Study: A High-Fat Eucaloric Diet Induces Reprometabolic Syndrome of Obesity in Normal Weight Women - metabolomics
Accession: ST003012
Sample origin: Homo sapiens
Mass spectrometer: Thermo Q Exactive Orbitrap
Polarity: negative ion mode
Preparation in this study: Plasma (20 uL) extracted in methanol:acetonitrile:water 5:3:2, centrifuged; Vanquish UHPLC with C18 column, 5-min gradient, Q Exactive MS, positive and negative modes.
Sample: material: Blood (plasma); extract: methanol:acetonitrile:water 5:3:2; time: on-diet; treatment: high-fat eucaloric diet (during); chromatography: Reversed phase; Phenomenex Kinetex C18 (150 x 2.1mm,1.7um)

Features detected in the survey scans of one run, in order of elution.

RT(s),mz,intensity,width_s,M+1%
108,282.208,1.3e5,2,-
108,183.175,1.0e5,4,-
108,249.153,5.9e4,1,-
108,255.073,4.4e4,1,-
108,269.176,4.0e4,4,-
108,157.068,3.5e5,5,-
108,448.308,2.8e5,2,32
108,395.190,2.7e5,1,-
108,87.007,2.5e5,19,-
108,235.101,2.1e5,4,-
108,218.950,1.8e5,9,-
108,138.909,1.3e5,6,-
108,229.181,1.2e5,2,-
108,161.063,1.2e5,4,-
108,141.985,7.0e4,19,-
108,167.107,6.7e4,2,-
108,211.170,5.2e4,3,-
108,219.088,4.9e4,5,-
108,243.067,3.8e4,2,-
108,116.078,3.7e4,8,-
108,293.177,3.7e4,2,-
108,142.982,3.6e4,10,-
108,285.208,3.1e4,3,-
108,327.218,3.0e4,3,-
109,89.023,3.0e5,23,-
109,447.135,1.9e5,2,-
109,227.165,1.4e5,4,-
109,221.085,1.2e5,4,-
109,303.200,7.5e4,2,-
109,158.118,6.8e4,2,-
109,201.149,3.9e5,3,12
109,91.002,2.8e5,24,-
109,412.967,1.1e5,2,-
109,197.191,7.8e4,2,-
109,419.170,5.5e4,1,-
109,193.090,4.7e4,4,-
109,251.078,3.4e4,1,-
109,262.927,3.1e4,7,-
109,171.138,3.7e5,3,-
109,177.095,2.4e5,3,-
109,241.181,1.2e5,5,-
109,217.062,9.2e4,2,-
109,206.897,9.2e4,6,-
109,103.039,7.3e4,24,-
110,241.057,1.4e5,3,-
110,92.973,4.3e4,5,-
110,237.116,1.5e5,4,-
110,116.923,1.5e5,8,-
110,216.853,1.2e5,6,-
110,118.917,1.2e5,6,-
110,190.050,6.9e4,3,-
110,172.040,6.0e4,4,-
110,287.064,5.9e4,3,-
110,624.316,4.6e4,2,-
110,119.060,4.4e4,6,-
110,141.055,4.2e4,8,-
110,223.101,3.4e5,4,-
110,145.051,3.3e5,7,-
110,72.008,2.2e5,25,-
110,195.905,2.0e5,7,-
110,329.047,1.7e5,6,-
110,163.079,1.5e5,4,-
110,434.991,1.4e5,3,-
110,243.197,1.3e5,3,-
110,149.046,1.1e5,9,-
110,277.034,1.0e5,5,-
110,378.077,9.4e4,3,-
110,343.995,8.9e4,13,-
110,262.059,8.8e4,4,-
110,348.001,8.6e4,11,-
110,135.055,8.6e4,10,-
110,156.000,8.6e4,18,-
110,255.196,8.5e4,4,-
110,161.046,7.8e4,2,-
110,202.073,7.8e4,1,-
110,172.062,7.2e4,3,-
110,257.212,6.9e4,3,-
110,337.055,6.9e4,5,-
110,187.062,6.6e4,8,-
110,151.062,6.4e4,7,-
110,80.024,6.4e4,12,-
110,185.082,6.2e4,4,-
110,216.089,5.8e4,6,-
110,158.071,5.6e4,5,-
110,161.082,5.4e4,6,-
110,67.029,5.2e4,9,-
110,343.063,4.8e4,4,-
110,331.249,4.5e4,3,-
110,271.192,4.3e4,5,-
110,192.077,4.2e4,8,-
110,200.094,4.1e4,5,-
111,135.970,3.1e5,15,-
111,321.027,3.1e5,4,-
111,93.000,1.4e5,17,-
111,116.933,1.1e5,14,-
111,155.082,1.1e5,3,-
111,435.020,1.1e5,4,-
111,431.049,1.1e5,2,-
111,297.037,8.1e4,3,-
111,225.223,7.9e4,3,-
111,317.216,6.4e4,2,-
111,74.989,5.6e4,4,-
111,229.144,5.4e4,4,-
111,136.990,5.3e4,7,-
111,156.998,5.0e4,27,-
111,337.001,4.5e4,3,-
111,134.957,1.2e5,2,-
111,380.051,1.0e5,5,-
111,426.999,7.8e4,3,-
111,416.981,7.7e4,4,-
111,263.056,7.3e4,4,-
111,167.071,5.4e4,4,-
111,132.899,5.4e4,2,-
111,98.043,4.2e4,9,-
111,353.032,2.6e5,4,-
111,347.047,1.3e5,5,-
111,114.935,1.1e5,8,-
111,85.028,1.0e5,23,-
112,297.135,3.9e5,2,-
112,343.140,3.2e5,2,-
112,243.179,2.7e5,4,-
112,423.028,1.8e5,3,-
112,340.003,1.8e5,4,-
112,436.989,1.6e5,3,-
112,381.103,1.5e5,4,-
112,162.019,1.3e5,5,-
112,482.262,1.2e5,3,-
112,389.069,1.1e5,4,-
112,269.212,1.1e5,10,-
112,289.084,1.1e5,3,-
112,355.029,9.7e4,5,-
112,389.015,9.2e4,4,-
112,115.006,8.0e4,16,-
112,378.996,8.0e4,5,-
112,315.182,7.9e4,5,-
112,322.027,7.5e4,3,-
112,180.033,6.9e4,4,-
112,198.931,6.1e4,3,-
112,449.036,5.4e4,3,-
112,359.011,4.1e5,3,24
112,381.048,2.9e5,4,28
112,375.053,2.9e5,5,-
112,152.967,2.6e5,4,-
112,367.087,2.2e5,4,-
112,521.119,2.1e5,2,-
112,323.039,2.0e5,6,-
112,383.007,1.8e5,4,-
112,174.055,1.5e5,3,-
112,209.085,1.4e5,4,-
112,357.156,1.4e5,3,-
112,243.072,1.3e5,4,-
112,279.049,9.5e4,3,-
112,192.911,7.0e4,7,-
112,268.076,6.6e4,2,-
112,169.061,6.6e4,11,-
112,450.994,6.4e4,1,-
112,66.643,6.2e4,3,-
112,272.884,6.1e4,6,-
112,129.004,5.9e4,4,-
112,187.097,4.5e4,10,-
112,425.131,3.0e5,2,28
112,128.034,2.4e5,23,-
112,505.233,2.4e5,2,37
112,134.957,1.9e5,3,-
112,101.023,1.8e5,24,-
112,194.988,1.7e5,7,-
112,116.931,1.4e5,6,-
112,74.775,1.3e5,4,-
112,268.072,9.5e4,2,-
112,445.010,8.3e4,3,-
112,571.096,8.0e4,3,-
112,155.070,7.6e4,11,-
112,341.001,7.5e4,4,-
112,196.901,7.4e4,7,-
112,507.157,7.0e4,2,-
112,122.974,7.0e4,14,-
112,608.358,6.7e4,1,-
112,389.237,6.2e4,4,-
112,131.070,5.7e4,19,-
112,191.057,5.3e4,3,-
112,108.044,5.3e4,2,-
112,180.077,5.2e4,10,-
112,117.931,4.2e4,3,-
113,281.089,3.7e5,4,-
113,73.028,2.4e5,38,-
113,215.165,2.3e5,4,-
113,76.968,2.2e5,4,-
113,101.059,2.2e5,29,-
113,71.271,2.1e5,4,-
113,346.050,1.8e5,6,-
113,184.915,1.4e5,9,-
113,517.269,1.3e5,2,-
113,537.238,1.2e5,2,-
113,219.041,1.1e5,3,-
113,271.228,1.0e5,8,-
113,134.024,1.0e5,3,-
113,263.133,9.3e4,4,-
113,65.141,9.3e4,4,-
113,223.046,9.2e4,4,-
113,209.004,8.2e4,16,-
113,142.050,8.0e4,11,-
113,135.066,7.1e4,4,-
113,155.045,6.9e4,6,-
113,282.084,6.9e4,4,-
113,327.094,5.7e4,6,-
113,276.054,3.4e5,4,20
113,129.055,2.8e5,24,-
113,353.071,2.6e5,4,-
113,357.014,2.4e5,5,-
113,222.066,2.4e5,4,-
113,446.139,2.1e5,3,-
113,780.417,1.7e5,4,43
113,116.932,1.5e5,16,-
113,324.094,1.3e5,4,-
113,595.495,1.3e5,10,-
113,269.070,1.2e5,4,-
113,243.078,1.1e5,4,-
113,289.077,9.6e4,4,-
113,489.148,9.3e4,4,-
113,369.045,8.5e4,4,-
113,249.116,8.4e4,4,-
113,383.061,7.8e4,3,-
113,303.073,7.1e4,5,-
113,113.023,6.8e4,24,-
113,99.044,6.1e4,11,-
113,391.027,5.7e4,5,-
113,137.023,5.6e4,7,-
113,107.037,5.5e4,9,-
113,118.931,2.0e5,13,-
113,360.066,1.2e5,7,-
113,105.018,1.1e5,19,-
113,203.055,6.7e4,3,-
114,248.080,3.1e5,3,32
114,115.039,2.7e5,26,-
114,87.044,2.0e5,28,-
114,71.012,2.0e5,24,-
114,182.988,1.8e5,5,-
114,185.154,1.7e5,7,-
114,619.289,1.2e5,2,-
114,321.174,1.2e5,2,-
114,113.060,9.4e4,16,-
114,96.976,8.6e4,8,-
114,254.151,7.8e4,2,-
114,734.411,6.8e4,2,-
114,279.164,4.3e5,2,20
114,297.065,2.6e5,4,-
114,551.254,2.1e5,2,43
114,166.040,1.4e5,2,-
114,132.922,7.9e4,15,-
114,378.242,7.3e4,8,-
114,304.070,6.2e4,4,-
114,409.237,6.1e4,6,-
114,136.890,3.7e5,10,-
114,211.046,2.6e5,2,-
114,116.923,1.5e5,11,-
114,566.346,1.3e5,9,-
114,135.894,1.2e5,6,-
114,167.037,1.1e5,1,-
114,379.157,8.8e4,2,-
114,609.323,8.0e4,7,-
114,612.262,7.8e4,8,-
114,117.054,7.4e4,30,-
114,361.063,6.5e4,7,-
114,305.161,5.4e4,7,-
114,185.082,5.3e4,2,-
114,244.164,5.2e4,3,-
115,452.279,2.6e5,5,-
115,375.182,1.4e5,2,-
115,580.363,1.0e5,8,-
115,512.300,8.4e4,5,-
115,624.315,7.1e4,4,-
115,557.330,8.0e4,8,-
115,299.260,7.2e4,12,-
115,92.839,7.1e4,3,-
115,138.019,2.9e5,5,-
115,172.040,2.4e5,2,-
115,243.160,2.2e5,4,-
115,397.227,1.8e5,2,-
115,99.924,1.8e5,18,-
115,115.919,1.7e5,12,-
115,253.093,1.7e5,6,-
115,223.028,1.3e5,3,-
115,241.039,1.2e5,3,-
115,297.244,9.1e4,9,-
115,261.026,6.9e4,5,-
115,206.898,5.9e4,9,-
115,100.984,5.9e4,4,-
115,530.302,5.1e4,3,-
115,277.148,4.9e4,3,-
115,449.130,4.8e4,2,-
116,323.190,1.5e5,2,-
116,449.255,8.4e4,5,-
116,101.932,6.0e4,11,-
116,441.253,7.5e4,1,-
116,393.172,6.7e4,2,-
116,166.095,5.5e4,3,-
116,136.039,5.0e4,1,-
116,189.058,4.2e4,1,-
116,556.326,3.2e5,5,-
116,608.319,2.5e5,7,-
116,305.216,1.7e5,2,-
116,761.582,1.5e5,15,48
116,163.096,1.4e5,7,-
116,156.066,1.4e5,4,-
116,313.115,1.4e5,5,-
116,720.898,1.2e5,1,-
116,636.351,8.9e4,9,-
116,329.197,7.1e4,5,-
116,251.113,5.0e4,7,-
116,190.050,4.1e4,2,-
116,327.218,4.0e4,2,-
117,810.530,3.1e5,8,51
117,92.727,2.5e5,10,-
117,747.567,1.7e5,10,55
117,857.516,1.4e5,9,54
117,151.039,1.4e5,2,-
117,622.335,1.4e5,6,33
117,480.310,1.2e5,7,-
117,760.513,9.4e4,9,62
117,215.010,8.4e4,38,-
117,367.216,7.5e4,2,-
117,224.121,5.5e4,6,-
117,857.676,4.6e4,2,-
117,407.208,3.3e5,2,18
117,201.149,1.7e5,5,-
117,305.033,8.2e4,5,-
117,203.046,7.7e4,2,-
117,303.200,7.5e4,2,-
117,229.181,7.3e4,4,-
117,331.192,7.0e4,1,-
117,183.102,6.4e4,10,-
117,125.023,4.2e4,6,-
117,307.195,2.5e5,2,-
117,337.206,2.5e5,2,-
117,162.099,2.2e5,6,-
117,405.192,9.6e4,1,-
117,108.005,5.9e4,15,-
117,329.234,4.4e4,3,-
117,311.187,4.3e4,1,-
118,238.098,5.1e4,5,-
118,297.120,4.1e5,5,-
118,150.001,3.5e5,2,-
118,856.512,2.4e5,8,-
118,885.551,1.5e5,12,-
118,588.331,1.4e5,4,-
118,580.327,1.4e5,5,-
118,500.279,1.3e5,14,-
118,92.839,1.3e5,5,-
118,602.347,1.1e5,5,-
118,524.279,1.1e5,15,38
118,92.726,9.5e4,11,-
118,361.166,6.8e4,1,-
118,300.102,6.6e4,7,-
118,604.363,6.5e4,6,-
118,375.258,6.3e4,18,-
118,528.310,5.3e4,9,-
118,506.325,5.2e4,12,-
118,861.549,4.5e4,3,-
118,213.149,2.4e5,13,-
118,208.105,2.4e5,7,24
118,199.133,1.7e5,4,-
118,381.232,1.1e5,2,-
119,803.565,1.3e5,24,-
119,351.220,1.0e5,2,-
119,526.315,9.6e4,8,-
119,295.086,7.0e4,5,-
119,373.242,6.9e4,13,-
119,353.217,6.5e4,4,-
119,284.105,6.4e4,5,-
119,205.107,5.7e4,4,-
119,652.384,5.0e4,9,-
119,666.400,4.8e4,6,-
119,524.336,4.7e4,3,-
119,189.058,4.4e4,3,-
119,624.353,4.1e4,1,-
119,67.029,3.9e4,5,-
119,333.208,2.9e5,3,23
119,283.192,2.4e5,13,20
119,419.248,1.4e5,9,-
119,277.145,1.2e5,3,-
119,321.211,9.7e4,2,-
119,524.148,7.9e4,7,-
119,590.348,7.6e4,5,-
119,417.232,7.4e4,11,-
119,425.258,6.4e4,2,-
119,294.180,6.2e4,4,-
119,371.085,5.7e4,3,-
119,305.180,5.5e4,8,-
119,528.274,4.1e4,4,-
119,257.176,1.9e5,4,-
119,152.034,1.7e5,2,-
119,343.071,6.5e4,9,-
119,197.081,3.6e4,1,-
120,473.283,2.2e5,3,-
120,886.554,6.8e4,12,-
120,262.976,5.6e4,12,-
120,638.369,5.5e4,9,-
120,168.989,4.6e4,9,-
120,395.249,4.3e4,1,-
120,357.087,4.3e4,6,-
